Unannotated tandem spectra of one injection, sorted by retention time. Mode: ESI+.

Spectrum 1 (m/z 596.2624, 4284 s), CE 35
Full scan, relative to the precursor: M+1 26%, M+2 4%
245.023	16
257.153	20
275.220	18
322.280	25
348.246	28
489.207	20
500.381	16
521.338	78
522.357	21
552.427	16
564.358	999
565.387	330
578.287	25
579.337	14

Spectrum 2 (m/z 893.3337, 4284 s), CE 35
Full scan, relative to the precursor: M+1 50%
430.407	486
461.361	396
555.353	510
572.677	648
618.211	395
646.558	417
746.750	553
758.003	457
764.081	404
841.155	420
846.746	631
856.377	846
874.698	619
875.538	999

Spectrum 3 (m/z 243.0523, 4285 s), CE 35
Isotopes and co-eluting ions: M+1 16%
90.921	70
130.960	156
159.041	235
173.038	65
189.001	76
197.150	87
201.160	101
215.073	335
216.100	123
225.141	477
226.190	118
227.998	70
231.229	243
235.969	999

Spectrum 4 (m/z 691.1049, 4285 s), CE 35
331.236	284
363.140	225
448.339	237
462.461	213
539.344	218
553.604	252
562.184	368
577.468	212
645.477	282
646.600	381
672.465	616
673.541	999
674.609	239
682.187	417

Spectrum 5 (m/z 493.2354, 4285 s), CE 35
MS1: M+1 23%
170.922	32
217.065	320
218.031	28
243.132	120
244.140	30
251.151	131
275.115	69
276.194	32
364.123	999
365.157	329
372.345	32
475.306	84
476.263	124
477.329	28

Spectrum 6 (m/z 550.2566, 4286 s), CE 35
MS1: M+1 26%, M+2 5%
179.052	17
308.136	14
318.225	16
403.261	999
421.201	79
475.276	83
532.356	17

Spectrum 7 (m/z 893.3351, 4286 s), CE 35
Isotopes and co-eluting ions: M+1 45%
328.232	184
400.244	180
501.333	262
619.853	189
653.051	161
681.268	193
745.621	296
746.368	426
823.332	224
833.513	260
848.341	177
858.355	194
874.797	550
875.831	999

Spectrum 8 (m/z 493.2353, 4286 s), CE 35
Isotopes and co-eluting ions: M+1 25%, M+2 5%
171.121	21
217.058	286
218.225	39
243.149	95
244.239	24
251.052	112
275.116	68
346.266	18
354.289	18
364.137	999
365.132	256
372.365	37
475.348	101
476.283	86

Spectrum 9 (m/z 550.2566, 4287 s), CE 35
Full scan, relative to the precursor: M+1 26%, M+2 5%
179.019	21
308.133	15
403.279	999
404.301	566
421.139	116
422.178	55
475.287	80
476.327	60
532.471	25
533.339	16

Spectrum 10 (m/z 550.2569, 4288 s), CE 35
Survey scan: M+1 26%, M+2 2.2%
178.968	23
308.193	18
403.298	999
404.267	490
421.152	100
422.225	39
475.281	82
476.320	54
532.297	20
533.343	21

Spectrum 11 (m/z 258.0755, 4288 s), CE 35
173.219	168
212.199	324
214.128	113
216.053	140
217.058	185
221.168	215
229.095	130
230.172	295
237.158	518
238.169	271
239.249	760
240.095	999
241.185	174
251.172	193

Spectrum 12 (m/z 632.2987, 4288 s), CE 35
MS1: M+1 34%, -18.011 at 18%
295.151	856
299.111	127
300.251	102
307.035	105
356.265	449
357.334	109
382.367	999
384.378	238
400.373	287
417.285	116
485.273	804
503.277	313
557.381	164
613.536	119

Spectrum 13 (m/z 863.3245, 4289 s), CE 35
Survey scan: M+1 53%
327.308	339
369.204	188
395.306	136
473.374	166
519.103	331
651.412	160
667.095	169
713.792	205
733.079	128
742.671	210
748.649	185
775.435	128
819.438	310
845.276	999

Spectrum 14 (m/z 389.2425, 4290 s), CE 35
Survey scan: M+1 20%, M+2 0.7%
114.050	36
129.942	222
141.953	147
147.038	11
158.962	999
184.036	265
260.207	60
371.664	49
372.337	154

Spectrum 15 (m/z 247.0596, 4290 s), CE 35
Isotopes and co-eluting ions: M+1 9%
217.070	26
232.026	999

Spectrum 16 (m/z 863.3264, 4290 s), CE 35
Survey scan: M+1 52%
369.282	164
456.152	202
459.358	287
516.558	157
637.404	136
668.316	158
685.876	131
701.775	181
715.623	143
788.345	137
804.811	160
818.641	307
844.715	999
845.534	357

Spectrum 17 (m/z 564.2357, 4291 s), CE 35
271.119	134
272.187	141
357.363	145
401.295	139
404.349	164
419.291	206
437.210	160
490.276	384
491.245	255
521.416	135
533.412	524
547.309	393
548.327	999
557.448	192

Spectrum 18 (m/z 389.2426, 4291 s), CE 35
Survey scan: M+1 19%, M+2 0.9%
114.016	34
129.970	249
141.924	178
159.008	999
183.981	303
260.281	91
371.134	19
372.302	206

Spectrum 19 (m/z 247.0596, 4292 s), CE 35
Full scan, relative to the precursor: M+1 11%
216.974	28
232.030	999

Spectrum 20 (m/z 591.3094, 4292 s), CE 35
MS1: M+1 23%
191.189	177
203.159	123
217.115	305
221.154	104
223.170	236
249.137	286
258.077	221
270.212	642
341.284	661
373.258	999
387.255	171
462.210	879
572.878	247
574.326	225

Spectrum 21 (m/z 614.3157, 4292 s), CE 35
289.233	165
467.368	164
498.327	169
503.474	193
541.989	185
553.557	209
554.580	242
569.720	166
570.457	214
580.890	183
581.609	999
582.477	332
595.382	701
596.324	971

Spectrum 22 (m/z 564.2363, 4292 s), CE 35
276.255	99
316.300	58
360.167	90
386.425	117
416.216	117
417.320	145
434.341	67
435.184	177
461.348	159
489.242	999
520.368	424
545.436	68
546.364	256
547.271	57

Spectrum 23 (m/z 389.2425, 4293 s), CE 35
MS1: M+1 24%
114.043	39
129.987	254
131.008	17
141.965	149
143.047	13
159.022	999
160.080	76
184.023	274
185.083	26
260.197	202
261.220	34
372.196	318
373.302	73

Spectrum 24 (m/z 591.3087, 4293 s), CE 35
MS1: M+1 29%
177.152	88
183.070	113
191.186	168
217.133	279
223.107	192
249.057	212
258.128	133
270.116	405
340.838	118
373.216	999
387.237	147
461.722	148
462.411	583
574.418	150

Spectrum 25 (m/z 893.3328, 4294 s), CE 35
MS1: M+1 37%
401.334	137
454.441	108
470.027	134
482.152	103
487.362	158
551.267	121
585.304	119
695.492	132
845.032	205
862.501	999
863.867	315
874.973	143
876.599	504
877.623	345

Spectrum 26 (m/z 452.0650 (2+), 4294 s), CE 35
344.232	999
351.966	26
352.757	235
353.879	33
354.624	25
355.620	28
356.617	14
364.411	42
433.313	43
434.281	49

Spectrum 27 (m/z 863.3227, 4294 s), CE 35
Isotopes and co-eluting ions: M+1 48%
283.838	166
327.348	256
353.208	269
369.045	183
502.033	154
519.206	479
717.425	136
728.553	212
743.876	198
805.434	131
827.139	208
831.762	136
845.281	999
846.352	887

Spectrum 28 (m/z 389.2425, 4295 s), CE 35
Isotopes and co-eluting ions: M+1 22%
113.992	42
130.004	271
131.017	26
141.971	160
143.008	18
147.027	13
158.995	999
160.097	121
184.001	265
185.066	48
260.188	298
261.283	62
372.210	381
373.273	137

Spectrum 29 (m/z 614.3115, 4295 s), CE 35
287.204	261
306.842	305
411.312	224
425.369	245
484.466	268
506.392	375
521.451	361
539.521	208
567.512	282
570.704	193
581.385	515
582.375	337
595.621	999
596.496	924

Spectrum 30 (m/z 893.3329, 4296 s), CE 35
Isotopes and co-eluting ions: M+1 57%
557.347	69
583.134	83
688.246	68
725.512	129
746.406	91
828.342	78
832.596	87
849.927	124
862.506	999
863.140	120
873.296	77
875.740	178
876.878	162
879.897	146

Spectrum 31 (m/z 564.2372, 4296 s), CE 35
276.345	95
316.215	97
332.220	98
360.120	174
386.233	282
416.324	152
417.359	330
434.361	129
435.291	312
461.375	214
489.186	999
520.317	888
546.121	359
547.352	87

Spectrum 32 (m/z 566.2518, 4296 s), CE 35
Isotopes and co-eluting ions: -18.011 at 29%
357.316	205
401.396	141
419.346	304
437.336	179
490.306	252
491.296	361
521.300	290
522.322	228
529.076	143
533.394	229
547.249	547
548.326	999
556.486	128
557.409	213

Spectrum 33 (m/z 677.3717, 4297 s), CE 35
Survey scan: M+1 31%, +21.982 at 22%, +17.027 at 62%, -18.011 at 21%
245.807	394
447.327	321
539.810	428
545.444	406
568.871	692
614.088	515
616.976	588
617.629	357
631.110	376
633.434	999
658.283	676
659.086	572
659.862	449
661.330	469

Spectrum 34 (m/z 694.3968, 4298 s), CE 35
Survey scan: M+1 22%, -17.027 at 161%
234.114	317
548.445	307
585.908	398
603.681	281
609.867	326
613.050	434
621.123	404
641.879	269
647.937	371
653.985	371
670.790	471
672.575	323
676.673	999
677.515	416

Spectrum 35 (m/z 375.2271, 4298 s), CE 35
117.083	38
132.987	38
144.955	999
217.126	18
246.297	34
266.928	45
275.874	16
331.123	12
347.328	18
354.398	13
357.409	69
358.395	51
366.047	12
367.239	15

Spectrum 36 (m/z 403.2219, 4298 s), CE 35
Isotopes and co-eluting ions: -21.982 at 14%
191.190	107
211.147	106
225.144	76
257.225	141
274.250	232
287.093	126
288.131	70
340.244	89
357.199	107
358.260	88
368.344	127
375.425	237
385.322	557
386.377	999

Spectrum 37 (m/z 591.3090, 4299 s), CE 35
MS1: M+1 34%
182.982	130
191.142	208
217.057	232
223.068	172
249.050	191
258.080	145
270.133	400
341.281	441
373.215	812
374.298	201
387.203	146
462.337	999
463.361	204
574.395	178

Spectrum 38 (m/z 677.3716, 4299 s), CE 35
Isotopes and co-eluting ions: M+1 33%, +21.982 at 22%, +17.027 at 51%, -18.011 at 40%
401.368	171
407.749	219
445.407	212
468.504	197
530.736	264
555.161	202
574.746	157
617.643	491
625.474	315
633.343	394
643.361	144
658.764	379
659.566	999
661.594	192

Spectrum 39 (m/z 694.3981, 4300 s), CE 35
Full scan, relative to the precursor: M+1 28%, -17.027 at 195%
503.986	275
518.807	171
565.432	367
596.273	198
606.214	273
617.931	169
619.414	236
633.408	257
658.946	229
672.122	169
675.811	897
676.521	999
677.229	223
685.515	178

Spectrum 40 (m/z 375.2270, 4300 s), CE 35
116.945	47
127.979	13
133.048	43
145.027	999
267.116	17
356.421	34
357.279	60
358.257	27

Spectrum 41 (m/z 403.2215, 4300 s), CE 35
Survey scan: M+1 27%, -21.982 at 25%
173.087	53
191.073	69
211.072	105
257.200	116
274.247	188
287.227	90
293.253	72
340.391	86
357.285	91
358.281	77
368.332	125
375.290	243
385.256	457
386.284	999

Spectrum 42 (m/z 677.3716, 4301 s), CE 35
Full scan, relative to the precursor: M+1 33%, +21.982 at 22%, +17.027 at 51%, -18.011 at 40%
359.183	359
460.304	201
567.862	203
577.703	253
604.468	341
617.353	619
619.579	186
641.947	207
642.563	183
659.997	999
660.714	396
661.477	218
663.257	255
668.524	334

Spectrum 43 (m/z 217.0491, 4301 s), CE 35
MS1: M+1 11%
115.005	13
117.145	22
145.058	20
161.020	20
173.012	137
189.029	30
201.989	999
203.060	16

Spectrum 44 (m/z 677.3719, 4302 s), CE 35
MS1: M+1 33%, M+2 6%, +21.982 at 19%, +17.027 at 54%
359.179	241
373.266	286
419.678	269
496.412	237
505.402	258
514.842	256
516.374	375
570.221	277
582.334	305
617.747	271
641.859	215
659.430	261
660.429	999
662.974	275

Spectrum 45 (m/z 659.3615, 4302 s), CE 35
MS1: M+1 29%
261.190	315
333.327	187
335.370	544
351.376	218
369.340	323
387.378	176
389.343	148
419.363	207
443.328	752
461.322	860
479.453	999
497.189	287
640.590	161
641.446	528

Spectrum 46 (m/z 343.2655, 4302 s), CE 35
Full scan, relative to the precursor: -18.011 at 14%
123.044	11
173.166	12
203.075	16
204.103	14
236.058	167
244.941	99
247.280	13
307.274	49
325.320	999
326.364	16
336.673	20

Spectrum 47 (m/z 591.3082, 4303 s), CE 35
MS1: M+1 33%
191.113	143
217.161	233
222.969	229
249.140	126
258.002	129
270.142	375
341.193	424
342.311	119
373.270	801
374.258	157
387.089	137
462.275	999
463.365	257
574.386	169

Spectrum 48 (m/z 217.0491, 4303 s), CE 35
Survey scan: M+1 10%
117.119	17
145.051	13
160.994	16
173.069	133
189.007	34
201.998	999
203.132	12

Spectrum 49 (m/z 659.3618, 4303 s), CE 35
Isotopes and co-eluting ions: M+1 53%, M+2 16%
285.174	137
303.250	134
335.328	791
351.279	296
369.330	323
377.394	325
387.410	177
419.377	274
425.481	189
443.416	743
461.311	417
479.404	999
640.628	244
641.385	442

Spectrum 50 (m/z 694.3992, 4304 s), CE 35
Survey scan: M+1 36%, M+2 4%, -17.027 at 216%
315.384	171
469.558	99
495.008	107
517.505	164
530.698	129
549.658	146
557.304	140
563.225	128
617.479	96
651.824	117
658.976	238
663.460	175
676.464	453
677.592	999

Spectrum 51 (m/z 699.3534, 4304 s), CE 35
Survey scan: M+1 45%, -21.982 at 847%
347.212	23
365.259	53
421.259	32
537.413	999
538.487	98
624.093	12
680.489	12
681.463	12

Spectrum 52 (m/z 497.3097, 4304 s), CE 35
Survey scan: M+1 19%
159.123	101
243.187	111
261.307	305
315.335	85
327.175	118
335.262	999
351.199	250
368.285	85
369.347	278
377.249	101
405.349	119
443.362	380
461.364	246
479.274	715

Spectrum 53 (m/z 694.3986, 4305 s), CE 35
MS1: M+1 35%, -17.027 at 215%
547.367	276
568.141	269
581.813	477
589.617	321
591.506	353
609.751	355
614.495	401
659.427	674
662.621	261
663.314	398
675.066	271
676.557	999
677.543	940
678.353	566

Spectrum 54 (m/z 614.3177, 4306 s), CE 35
386.350	258
391.301	203
398.220	232
453.668	315
501.288	257
539.487	201
548.986	390
554.400	310
578.431	243
581.372	587
582.404	221
595.486	872
596.281	999
604.650	218

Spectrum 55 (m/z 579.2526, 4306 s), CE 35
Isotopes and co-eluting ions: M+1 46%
281.070	224
300.201	284
356.203	130
368.179	218
385.191	448
410.214	216
411.298	273
427.286	202
433.349	977
450.355	306
534.341	285
544.245	128
561.344	436
562.288	999

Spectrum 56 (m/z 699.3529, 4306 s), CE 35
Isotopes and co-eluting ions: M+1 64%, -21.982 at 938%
347.206	16
365.249	43
421.304	28
537.416	999
538.492	93
680.736	22

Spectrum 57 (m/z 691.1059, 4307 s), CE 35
350.165	136
480.323	131
503.425	152
518.057	118
528.637	121
539.421	280
543.370	193
544.382	169
614.729	144
647.624	247
659.633	176
672.546	999
673.610	274
674.693	286

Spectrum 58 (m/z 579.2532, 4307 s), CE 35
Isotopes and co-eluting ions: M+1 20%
281.009	160
300.254	329
368.121	161
385.174	322
404.267	176
410.167	199
411.184	178
427.216	162
433.224	999
450.381	191
519.367	160
534.391	171
561.544	397
562.420	909

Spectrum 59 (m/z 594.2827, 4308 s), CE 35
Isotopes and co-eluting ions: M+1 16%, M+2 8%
179.038	18
275.187	10
318.160	15
403.362	999
421.121	32
519.209	62
576.360	27

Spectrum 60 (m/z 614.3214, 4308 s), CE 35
467.268	272
483.690	207
496.351	182
510.923	305
522.954	211
551.578	278
553.725	208
581.362	375
595.443	756
596.370	999
597.211	342
604.341	379
605.294	234
605.905	204

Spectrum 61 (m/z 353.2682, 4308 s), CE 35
135.135	24
147.000	28
149.096	56
161.182	25
163.145	60
173.156	44
177.189	26
205.246	26
243.220	360
261.247	999
279.233	110
295.131	31
317.321	56
335.304	673

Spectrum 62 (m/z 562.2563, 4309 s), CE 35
274.092	15
287.180	29
330.405	19
384.323	13
415.298	999
416.284	40
433.174	490
469.353	11
487.289	130
496.979	11
543.472	16
544.306	43
545.200	11

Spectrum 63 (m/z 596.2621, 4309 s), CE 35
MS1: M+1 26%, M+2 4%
403.375	118
404.327	231
405.376	74
422.239	13
489.309	77
520.281	28
521.344	14
564.339	999
577.395	15
578.308	25

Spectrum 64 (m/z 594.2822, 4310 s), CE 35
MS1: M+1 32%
179.059	19
243.253	11
318.160	23
403.365	999
421.096	31
519.384	39
575.444	10
576.329	25

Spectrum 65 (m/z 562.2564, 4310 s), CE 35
274.173	15
287.254	30
330.110	23
384.245	11
415.297	999
416.261	40
433.195	412
443.097	10
487.346	129
544.333	36
545.372	13

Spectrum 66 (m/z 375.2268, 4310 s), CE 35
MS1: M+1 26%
117.007	42
128.016	23
133.067	58
144.949	999
145.963	129
330.327	18
357.304	32
358.284	41

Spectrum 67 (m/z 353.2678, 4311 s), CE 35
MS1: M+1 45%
149.101	53
163.133	57
173.061	42
177.203	49
187.082	55
243.261	399
261.271	999
263.166	45
265.119	32
279.225	96
311.361	51
317.356	62
334.301	61
335.288	701

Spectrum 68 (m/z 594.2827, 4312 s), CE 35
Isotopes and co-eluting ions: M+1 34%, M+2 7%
348.300	16
403.339	159
404.297	392
405.389	142
421.325	12
422.292	21
449.087	12
467.282	18
489.216	72
520.324	26
521.468	31
564.336	999
577.380	22
578.306	30

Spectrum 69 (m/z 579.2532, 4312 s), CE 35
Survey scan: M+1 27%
281.054	159
300.145	245
385.176	395
410.293	238
411.257	230
427.220	203
433.200	859
434.281	233
450.323	276
534.327	161
544.176	172
561.339	314
562.299	999
563.287	266

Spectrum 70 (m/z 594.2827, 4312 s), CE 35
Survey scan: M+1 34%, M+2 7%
179.013	17
318.151	11
403.291	999
404.327	240
421.131	41
519.267	21
520.329	10
576.368	12
577.413	14

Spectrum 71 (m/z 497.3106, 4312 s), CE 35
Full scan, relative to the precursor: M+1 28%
195.105	102
243.135	166
261.299	152
269.304	101
333.386	161
335.349	950
341.367	97
351.366	163
359.304	97
369.262	208
425.351	89
443.400	243
461.350	241
479.346	999

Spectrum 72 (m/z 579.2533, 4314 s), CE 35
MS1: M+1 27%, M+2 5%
281.030	186
300.074	261
368.154	203
385.214	348
404.324	228
410.293	199
411.205	243
427.198	200
433.223	919
434.321	189
450.357	228
561.532	419
562.371	999
563.354	211

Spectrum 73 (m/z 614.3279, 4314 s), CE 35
262.955	173
397.143	159
452.350	179
488.074	200
509.956	199
533.090	156
544.392	183
550.371	149
568.060	218
576.354	154
579.069	163
591.830	260
595.386	838
596.310	999

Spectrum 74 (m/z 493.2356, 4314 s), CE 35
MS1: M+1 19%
217.155	206
243.144	105
251.070	100
275.256	42
346.335	35
364.225	999
372.304	33
433.291	36
449.472	30
474.655	60
475.350	177
476.260	72
483.753	30
484.832	33

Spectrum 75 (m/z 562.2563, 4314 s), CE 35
274.148	19
287.214	35
288.306	13
330.214	27
415.290	999
416.329	543
417.260	16
433.220	548
434.287	215
487.274	103
488.398	66
544.386	23
545.395	47

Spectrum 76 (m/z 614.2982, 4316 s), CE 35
359.161	256
365.339	325
459.758	300
485.421	302
539.484	356
540.537	318
554.433	267
577.297	291
578.714	260
581.501	312
595.317	999
596.533	880
597.874	284
604.881	311

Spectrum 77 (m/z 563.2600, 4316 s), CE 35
274.228	19
287.244	40
288.225	10
330.221	11
415.307	999
416.291	484
417.097	16
433.216	575
434.249	227
487.287	110
488.365	58
544.389	29
545.438	44

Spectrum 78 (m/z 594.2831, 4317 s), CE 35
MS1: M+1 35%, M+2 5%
179.116	22
243.256	11
318.235	12
352.047	10
403.287	999
404.284	208
421.098	49
519.221	21
520.395	10
576.431	13
577.404	11

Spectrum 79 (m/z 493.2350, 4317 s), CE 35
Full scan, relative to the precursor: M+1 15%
171.133	42
217.119	406
243.238	179
251.043	194
275.074	56
346.260	91
364.154	999
429.326	56
435.452	54
449.429	54
474.574	179
475.399	226
476.278	68
483.774	72

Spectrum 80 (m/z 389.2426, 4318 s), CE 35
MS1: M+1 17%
113.908	62
130.004	90
142.037	143
159.030	249
159.984	999
183.990	130
196.036	172
225.175	71
260.217	122
323.266	67
361.322	93
371.443	120
372.314	471
373.265	165

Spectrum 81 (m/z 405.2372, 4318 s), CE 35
130.067	46
193.198	37
196.181	58
225.170	215
276.284	70
341.337	33
342.314	41
359.211	107
360.346	45
369.329	275
370.404	133
377.420	41
387.255	999
388.262	577

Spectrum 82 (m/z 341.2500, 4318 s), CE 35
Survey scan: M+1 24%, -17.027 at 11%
109.007	25
121.045	26
123.118	14
135.134	32
147.083	24
149.137	19
163.085	17
203.220	26
217.207	20
231.233	17
245.263	22
247.311	66
305.363	27
323.269	999

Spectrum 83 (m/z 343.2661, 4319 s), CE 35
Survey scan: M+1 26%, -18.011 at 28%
109.005	27
122.883	30
205.112	39
231.253	28
236.198	27
243.126	34
247.237	69
248.191	25
269.192	22
273.297	24
307.229	141
315.372	46
324.793	999
326.259	66

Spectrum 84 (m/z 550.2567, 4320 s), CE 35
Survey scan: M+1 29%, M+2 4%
179.102	14
308.218	13
403.263	999
421.210	80
475.319	85
532.242	25

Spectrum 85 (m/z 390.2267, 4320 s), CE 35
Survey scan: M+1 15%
114.052	46
130.043	49
141.948	131
158.996	145
159.993	999
183.984	110
196.055	155
225.118	55
260.213	77
323.244	65
361.296	67
371.421	71
372.293	373
373.369	117

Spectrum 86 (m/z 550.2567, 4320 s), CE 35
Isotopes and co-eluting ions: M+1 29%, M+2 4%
179.016	20
308.235	12
403.285	999
404.295	486
421.138	110
422.189	41
475.314	69
476.303	44
532.296	21
533.290	29

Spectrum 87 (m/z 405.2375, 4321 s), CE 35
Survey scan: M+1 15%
130.010	51
196.118	46
225.118	161
258.171	54
259.316	72
276.321	85
342.310	43
359.241	79
360.281	51
369.320	248
370.367	135
377.247	68
387.275	999
388.348	472

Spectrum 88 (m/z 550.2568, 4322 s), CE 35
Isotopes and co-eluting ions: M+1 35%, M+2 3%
179.074	17
308.128	15
403.293	999
421.108	78
475.306	82
532.371	23

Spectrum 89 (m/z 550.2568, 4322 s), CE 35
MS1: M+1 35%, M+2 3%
179.013	21
274.067	10
308.255	19
403.293	999
404.314	709
421.216	113
422.257	54
450.467	12
475.295	70
476.290	60
532.443	29
533.379	28

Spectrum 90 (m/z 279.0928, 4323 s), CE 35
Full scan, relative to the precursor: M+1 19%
201.023	999
202.064	32
219.117	79
221.135	11
234.983	25
261.169	15

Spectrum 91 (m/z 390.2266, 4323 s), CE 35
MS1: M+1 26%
113.979	46
142.021	98
143.086	12
159.986	999
160.995	95
184.068	65
185.152	13
196.088	20
197.155	16
261.310	19
362.384	15
372.279	65
373.292	115
374.242	20

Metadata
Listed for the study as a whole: Petroselinum crispum, blank sample
Instrument: LTQ-FT (Thermo Fisher Scientific)
This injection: organism: Petroselinum crispum; cultivar: Paramount; tissue: root; treatment: cultivation shelf grown
Data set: LC-MS analysis of parsley
